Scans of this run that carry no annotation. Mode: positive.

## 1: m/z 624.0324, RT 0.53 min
622.029	999
540.007	118
477.988	63
393.971	49
558.016	46
475.991	31
413.976	28
415.971	28
455.987	28
624.034	26
351.960	20

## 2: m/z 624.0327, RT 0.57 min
622.029	999
540.006	154
558.014	70
477.988	52
475.990	34
393.969	34
413.974	33
415.971	32
455.988	29
624.031	26
457.980	24

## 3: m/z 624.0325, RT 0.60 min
622.028	999
540.007	129
477.989	53
558.013	51
475.995	47
393.972	39
413.976	25
331.957	23
624.033	23
541.005	22
455.989	22

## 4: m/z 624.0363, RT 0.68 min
622.030	999
540.006	136
477.988	55
558.018	39
475.992	38
393.969	34
415.971	27
455.984	24
413.975	23
351.962	21
331.953	21
624.038	21

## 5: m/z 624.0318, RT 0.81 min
622.029	999
540.005	173
477.991	77
558.019	54
624.031	51
475.993	51
393.972	44
455.987	39
541.009	36
415.970	34
331.956	30
413.977	27
289.943	26

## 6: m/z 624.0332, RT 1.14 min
622.029	999
540.006	130
477.989	64
558.016	61
475.992	40
455.986	32
413.976	27
393.970	27
624.035	24
331.954	24
415.972	23
351.958	22
395.965	22
541.009	21

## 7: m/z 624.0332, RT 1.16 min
622.029	999
540.005	150
477.989	70
558.016	61
475.992	44
541.008	34
413.976	32
455.983	31
624.031	30
393.969	27
415.970	21

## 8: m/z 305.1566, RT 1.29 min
305.155	999
271.074	149
285.172	134
183.005	132
137.087	129
191.924	129
172.063	120
259.100	120
226.898	118
130.083	115
174.898	115
247.056	115
179.873	113
225.108	111
247.778	111
261.840	109
274.139	109
175.973	107
146.098	106
91.947	104
116.067	104
172.856	104
178.858	100
193.961	100
210.849	98
223.928	98
258.943	98
303.167	98
133.958	97
136.929	97
141.954	97
147.044	97
178.975	97
245.892	97
263.905	97
282.877	97

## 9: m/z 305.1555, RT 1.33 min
305.156	999
185.052	261
238.879	198
66.031	165
170.020	165
208.981	165
111.056	163
146.998	154
286.971	154
257.076	151
120.089	149
196.994	149
244.137	149
189.005	142
167.026	137
237.900	137
172.953	135
130.084	133
226.928	133
217.852	130
144.930	128
173.870	128
244.168	128
113.131	126
187.146	126
219.109	126
190.873	123
129.096	119
158.008	119
121.100	116
179.119	116
263.902	116
274.139	114
207.123	112
142.016	109
174.111	109

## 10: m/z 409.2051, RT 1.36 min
407.189	999
391.190	358
341.234	201
269.023	183
323.226	175
315.145	171
243.960	158
407.249	154
392.204	152
320.891	146
197.773	142
337.359	142
320.784	138
208.880	136
202.840	132
150.984	130
203.111	130
132.967	123
172.094	123
258.988	119
327.084	119
133.063	113
175.080	113
300.891	113
271.090	111
278.936	111
378.252	111
119.083	109
232.905	109
278.750	109
290.006	109
366.941	109
149.022	107
252.087	107
111.073	105
204.880	105

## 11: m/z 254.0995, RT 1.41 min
172.096	999
160.993	135
95.048	93
173.098	92
87.041	85
231.931	84
148.988	82
214.086	82
195.910	81
241.053	81
234.957	79
120.988	77
174.105	76
223.021	76
116.966	75
112.073	74
142.101	74
147.011	74
168.928	74
112.089	72
147.036	72
165.977	72
178.998	72
186.936	72
129.107	71
100.930	70
151.006	70
110.070	69
136.079	69
165.189	68
195.988	68
199.086	68
199.945	68
210.131	68
109.099	65
116.050	63

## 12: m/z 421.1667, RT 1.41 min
421.168	999
363.161	540
202.107	178
364.168	173
305.155	168
337.173	152
339.202	150
138.904	142
331.214	139
333.168	135
323.170	122
158.080	121
236.125	121
357.212	121
312.128	119
210.103	118
149.021	116
245.125	116
302.158	114
160.094	113
241.288	113
190.209	111
341.350	111
318.042	108
271.919	106
296.100	106
399.762	106
187.154	104
314.968	104
371.072	104
227.968	103
238.023	103
400.923	101
213.156	100
307.175	100
180.102	98

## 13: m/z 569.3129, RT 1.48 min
569.314	999
126.094	30
172.098	28
475.536	27
467.766	27
157.137	26
421.205	26
120.080	26
470.189	26
286.916	24
408.947	24
419.241	24
239.067	24
538.232	24
316.681	23
464.144	23
519.002	23
552.287	23
129.107	23
186.122	23
228.154	23
373.100	23
422.508	23
561.806	23
564.070	23
261.030	22
567.302	22
130.087	22
337.110	22
466.546	22
503.268	22
514.082	22
229.146	21
267.935	21
565.813	21
299.812	21

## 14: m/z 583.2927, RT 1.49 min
583.292	999
525.289	81
527.286	49
387.129	45
501.254	42
186.045	41
318.126	41
558.053	40
436.057	39
449.746	39
350.899	39
159.027	37
353.865	37
451.251	37
317.052	36
423.207	36
460.465	36
568.305	35
443.259	35
102.052	34
134.085	34
206.979	34
377.915	34
512.420	34
458.279	33
471.388	33
526.473	33
166.059	32
415.003	32
329.003	31
538.348	31
539.267	31
251.951	31
287.108	31
370.184	31
393.980	31

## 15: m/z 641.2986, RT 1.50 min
641.297	999
121.039	147
364.697	142
481.947	133
455.386	128
412.956	123
414.161	123
570.324	123
274.982	119
479.054	119
525.300	119
592.781	119
215.099	116
401.190	116
423.015	116
454.843	114
256.941	113
272.867	113
563.027	109
367.241	107
405.653	106
407.465	106
568.758	106
622.025	106
193.090	104
408.184	104
419.038	104
598.238	104
167.006	102
212.104	102
204.957	100
283.078	100
393.227	100
420.117	100
429.297	100
513.204	100

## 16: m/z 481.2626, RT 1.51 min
481.262	999
172.094	164
254.104	133
129.101	128
303.068	114
320.848	112
261.708	111
255.113	109
289.109	108
300.929	108
479.199	102
105.037	100
194.092	97
225.123	97
371.045	97
433.210	97
437.166	97
390.975	96
398.257	96
225.014	94
337.012	94
102.054	93
457.764	93
143.115	91
156.110	91
322.008	91
340.392	91
265.066	90
279.846	90
310.161	90
339.388	90
248.160	89
479.242	89
183.084	87
469.229	87
103.004	86

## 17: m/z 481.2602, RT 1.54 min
481.261	999
129.101	131
197.128	113
368.992	102
186.112	101
459.139	99
394.880	97
140.999	93
341.024	92
234.905	90
306.037	90
478.963	89
401.242	88
211.986	86
257.085	85
476.148	85
237.092	84
177.079	82
157.100	80
302.113	80
381.001	80
235.115	79
301.174	79
426.723	77
237.968	76
253.113	76
424.693	76
239.762	75
166.980	73
195.115	73
259.030	73
266.168	73
128.985	72
192.084	72
199.055	72
291.972	72

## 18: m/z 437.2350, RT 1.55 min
437.236	999
396.213	152
140.092	151
183.159	140
133.095	136
136.074	129
139.023	127
202.016	127
399.285	127
172.099	126
243.075	126
113.968	117
210.039	117
397.244	117
407.963	117
246.116	115
282.897	115
328.162	115
408.031	115
195.029	113
267.083	113
297.672	113
308.088	111
217.253	109
231.109	109
239.159	109
315.155	109
187.140	108
252.131	108
254.107	108
148.055	106
333.809	106
123.081	104
162.097	104
331.210	104
201.119	102

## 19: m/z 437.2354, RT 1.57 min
437.236	999
172.095	276
268.113	266
330.194	205
181.045	192
164.126	189
303.192	189
190.105	181
259.907	181
141.957	179
334.121	179
118.955	176
213.104	176
243.929	171
217.077	168
271.054	168
297.141	168
356.773	168
300.836	166
378.190	166
93.073	163
397.694	163
230.125	155
247.084	155
263.773	155
312.995	155
332.956	155
359.048	155
147.114	152
256.945	152
162.095	150
186.041	150
227.045	147
240.005	147
273.860	147
257.072	145

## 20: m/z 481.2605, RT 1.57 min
481.262	999
265.157	117
172.097	108
186.110	106
101.062	104
362.158	98
268.114	91
183.130	90
385.434	85
295.194	80
238.953	79
390.916	79
353.103	76
180.084	75
118.922	74
369.800	74
199.956	72
362.836	72
383.002	72
218.072	71
219.038	71
289.082	71
452.257	71
187.116	69
235.124	69
264.109	69
209.061	68
214.942	68
245.129	68
335.882	68
254.093	67
342.777	67
288.869	66
355.127	66
222.126	65
411.060	65

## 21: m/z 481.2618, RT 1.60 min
481.262	999
272.913	154
479.244	151
241.090	133
301.150	133
359.107	133
112.099	131
199.120	131
456.919	128
371.965	124
477.993	121
442.185	119
354.891	117
216.150	114
332.227	114
253.063	112
124.042	110
254.126	110
361.708	110
330.894	108
468.811	106
229.068	105
219.106	103
334.914	103
137.971	101
318.880	101
369.924	101
159.112	99
227.920	99
244.050	99
355.089	99
373.969	99
419.734	99
110.068	98
132.074	98
234.053	98

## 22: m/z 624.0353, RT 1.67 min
622.029	999
540.005	142
477.989	49
558.014	45
475.993	42
455.988	38
393.970	33
413.976	32
541.007	29
351.958	24
331.954	23
624.038	22
395.968	22

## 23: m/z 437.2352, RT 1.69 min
437.234	999
129.103	180
176.097	163
302.943	150
358.054	150
331.185	142
311.163	140
105.031	139
331.236	137
427.992	137
225.021	135
203.120	133
435.136	133
213.101	129
306.987	129
172.094	127
349.021	127
261.136	122
388.206	120
412.468	120
114.089	118
264.904	118
271.998	118
110.065	116
179.000	116
229.086	116
388.131	116
202.008	114
241.069	114
283.141	114
116.076	112
191.082	112
286.954	112
72.081	110
367.360	108
242.967	106

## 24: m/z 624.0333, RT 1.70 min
622.029	999
540.005	149
558.016	59
477.989	57
393.969	34
351.956	29
455.984	27
475.993	25
331.954	24
415.973	24
413.972	24

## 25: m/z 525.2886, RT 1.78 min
525.289	999
172.098	144
135.049	121
419.921	114
523.453	111
201.127	110
313.201	106
397.452	102
481.132	101
158.081	98
231.118	97
88.040	94
240.088	94
368.922	94
421.132	94
487.795	88
140.064	87
340.011	87
205.088	84
225.167	84
244.135	84
250.929	84
390.677	84
170.056	83
264.111	83
185.160	82
411.729	82
215.190	80
248.909	80
352.875	80
372.229	80
137.078	79
188.937	79
279.112	79
310.007	79
147.109	78

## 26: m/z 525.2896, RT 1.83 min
525.289	999
186.116	232
235.121	137
281.034	128
347.963	122
411.133	117
253.996	113
233.111	111
271.067	110
118.085	105
362.718	105
280.821	104
188.153	102
235.027	102
136.090	99
166.057	99
421.495	99
129.103	98
196.138	98
388.029	98
210.088	96
256.161	93
291.106	93
209.159	90
459.761	90
232.147	89
335.998	89
172.097	87
240.140	87
355.130	87
282.092	86
366.986	86
393.170	86
485.134	86
249.096	84
342.206	84

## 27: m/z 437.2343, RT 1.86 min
437.236	999
295.191	104
247.080	103
342.129	96
281.038	88
341.236	87
195.070	85
403.802	85
301.056	84
332.126	84
323.392	82
257.031	80
240.088	79
182.031	78
261.242	78
305.112	78
144.087	76
183.148	75
193.066	75
318.112	74
243.085	73
246.900	73
227.012	72
228.145	72
393.688	72
114.091	70
226.967	70
333.293	69
358.803	69
170.962	68
242.130	68
351.104	68
420.194	68
140.028	67
214.773	67
319.802	67

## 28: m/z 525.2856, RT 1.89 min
525.289	999
299.053	102
265.073	90
359.142	89
178.970	85
98.977	81
183.049	76
376.098	75
303.957	72
497.768	72
163.111	71
207.143	71
313.101	71
295.153	70
462.870	70
312.219	69
349.084	69
166.965	68
368.988	67
438.889	67
125.029	65
161.021	65
309.276	65
158.131	64
267.096	64
156.073	63
170.007	63
254.104	63
124.987	62
176.076	62
308.954	62
325.063	62
491.235	62
129.103	61
265.131	61
268.062	61

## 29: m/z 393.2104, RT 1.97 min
393.206	999
149.024	360
328.176	176
311.166	159
329.170	145
367.123	138
391.204	137
219.003	131
299.159	131
224.131	120
178.073	116
244.948	116
303.113	111
133.100	106
194.862	102
295.963	101
295.017	99
153.041	97
231.067	97
345.931	97
143.855	96
193.052	96
300.832	96
136.033	94
149.095	94
156.991	92
100.966	90
266.203	90
275.052	90
176.968	89
183.078	89
200.032	89
287.024	89
307.161	89
163.071	87
185.058	87

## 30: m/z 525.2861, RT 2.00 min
525.288	999
523.269	108
158.078	107
275.118	102
332.651	96
172.095	92
170.993	89
162.916	85
181.037	84
232.277	84
158.156	83
199.078	83
186.111	80
305.136	77
319.087	76
395.082	76
432.098	76
114.969	74
295.157	74
216.987	72
264.012	72
447.866	72
120.964	71
253.077	71
274.979	70
111.093	68
240.002	68
255.948	68
379.269	68
436.302	68
156.951	67
207.085	67
364.724	67
381.141	67
260.911	66
293.026	66

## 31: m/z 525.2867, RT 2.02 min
525.286	999
254.094	133
306.252	119
235.082	118
465.962	113
313.129	111
335.987	110
289.965	108
137.094	105
293.047	105
237.067	100
300.880	98
396.925	98
239.091	97
267.164	97
333.068	95
172.097	92
320.044	92
418.167	92
321.101	91
173.100	89
280.172	89
346.145	89
278.173	86
405.425	86
435.020	86
337.965	84
197.044	83
276.977	83
313.157	81
455.004	81
232.053	79
297.127	79
305.029	79
315.978	79
115.046	78

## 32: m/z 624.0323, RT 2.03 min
622.028	999
540.004	123
477.987	58
558.016	45
413.977	36
455.987	36
475.990	34
393.971	31
331.954	28
624.031	22

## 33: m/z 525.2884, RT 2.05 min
525.286	999
158.078	82
273.099	68
179.143	67
467.478	66
395.101	65
172.095	64
399.043	63
467.306	61
436.759	58
376.942	57
463.267	57
315.117	56
165.054	55
382.050	55
382.777	55
279.059	53
207.134	52
283.121	52
344.169	52
251.141	52
307.030	52
309.213	52
147.167	51
194.951	51
369.168	51
479.167	51
522.886	51
345.225	50
390.359	50
459.139	50
293.139	49
298.228	49
335.208	49
438.964	49
276.974	48

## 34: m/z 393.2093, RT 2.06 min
393.211	999
329.176	182
185.017	177
149.019	167
198.010	117
117.001	113
248.959	113
317.258	109
380.676	109
185.981	108
119.087	106
259.167	106
309.146	106
325.002	100
221.073	98
330.176	98
357.194	98
199.078	97
245.107	95
269.114	95
367.169	95
210.899	93
219.088	93
269.019	92
140.997	90
158.083	90
308.134	90
310.189	90
223.132	88
255.958	88
157.105	87
226.916	87
317.152	87
323.109	87
347.259	87
146.076	85

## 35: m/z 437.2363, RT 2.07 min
437.234	999
267.008	111
153.124	109
182.004	109
129.053	107
158.084	107
329.075	107
154.124	106
250.948	106
285.256	106
145.064	103
152.984	103
170.938	103
195.101	103
254.095	103
148.070	99
233.009	99
280.945	99
394.442	99
347.167	96
365.130	96
244.165	95
252.753	95
283.070	95
406.859	95
224.068	93
236.990	93
237.061	93
320.958	93
248.097	91
291.185	91
292.972	90
347.222	90
387.329	90
133.099	88
172.098	88

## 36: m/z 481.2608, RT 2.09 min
481.259	999
211.037	101
226.877	85
250.149	83
349.251	81
256.082	77
287.203	77
280.126	74
295.225	74
249.147	73
152.999	72
249.107	72
186.114	65
251.125	64
269.143	64
202.039	62
438.052	62
297.165	61
142.960	60
232.038	59
250.167	59
352.673	59
451.070	59
212.058	57
287.119	57
324.959	57
381.040	57
172.093	56
205.022	56
225.012	56
309.206	56
181.091	55
360.654	55
417.136	55
267.115	54
428.931	54

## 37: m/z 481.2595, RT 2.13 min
481.263	999
172.095	170
212.035	109
255.103	101
254.096	99
294.856	96
206.117	92
144.075	87
162.997	87
212.099	86
338.148	86
170.072	84
272.027	84
298.012	84
225.081	82
231.091	82
292.068	80
420.154	79
201.771	78
307.161	78
252.178	76
305.960	76
296.076	75
337.107	75
141.995	72
261.147	72
331.210	72
130.085	71
236.128	71
417.428	71
186.111	70
330.100	70
192.073	69
182.028	67
279.993	67
353.174	66

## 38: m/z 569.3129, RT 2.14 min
569.315	999
164.924	136
286.008	118
311.072	115
283.001	109
158.972	106
241.078	96
254.948	96
374.192	95
139.958	92
226.949	92
365.066	90
542.012	90
383.170	89
498.287	89
121.082	87
268.107	86
327.793	86
232.056	84
299.968	84
349.103	84
421.002	84
566.495	84
264.862	83
315.159	83
321.169	81
321.037	80
407.188	80
566.575	80
199.207	77
271.133	75
309.150	75
349.240	75
526.223	75
247.159	74
359.142	74

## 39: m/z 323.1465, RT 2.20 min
323.145	999
251.124	258
308.034	253
290.020	245
278.021	207
260.010	149
227.988	121
245.996	75
309.029	72
249.800	52
252.133	47
229.996	46
279.022	46
303.067	45
155.991	44
173.097	44
245.203	44
307.206	44
153.981	44
99.966	42
193.084	42
248.157	42
147.082	41
196.105	41
209.098	40
241.149	40
191.137	40
280.994	40
56.006	39
109.102	38
303.039	38
303.151	38
148.835	37
182.998	37
172.096	37
202.011	37

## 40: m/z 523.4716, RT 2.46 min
172.096	999
95.082	453
137.130	338
523.471	315
301.142	311
421.760	280
158.992	261
295.222	261
260.144	258
293.218	258
337.110	250
493.828	250
167.013	246
240.751	246
304.189	242
147.015	234
158.076	234
285.121	230
98.983	219
325.081	219
335.221	219
448.321	215
302.151	211
439.118	204
457.305	204
173.101	200
191.162	200
215.053	200
280.082	200
315.184	200
359.225	200
475.285	200
485.112	200
234.232	196
189.010	192
294.205	192

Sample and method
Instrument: maXis
Study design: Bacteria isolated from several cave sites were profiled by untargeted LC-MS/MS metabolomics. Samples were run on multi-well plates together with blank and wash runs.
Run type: blank
Study: Cave Bacteria Metabolic Profiling
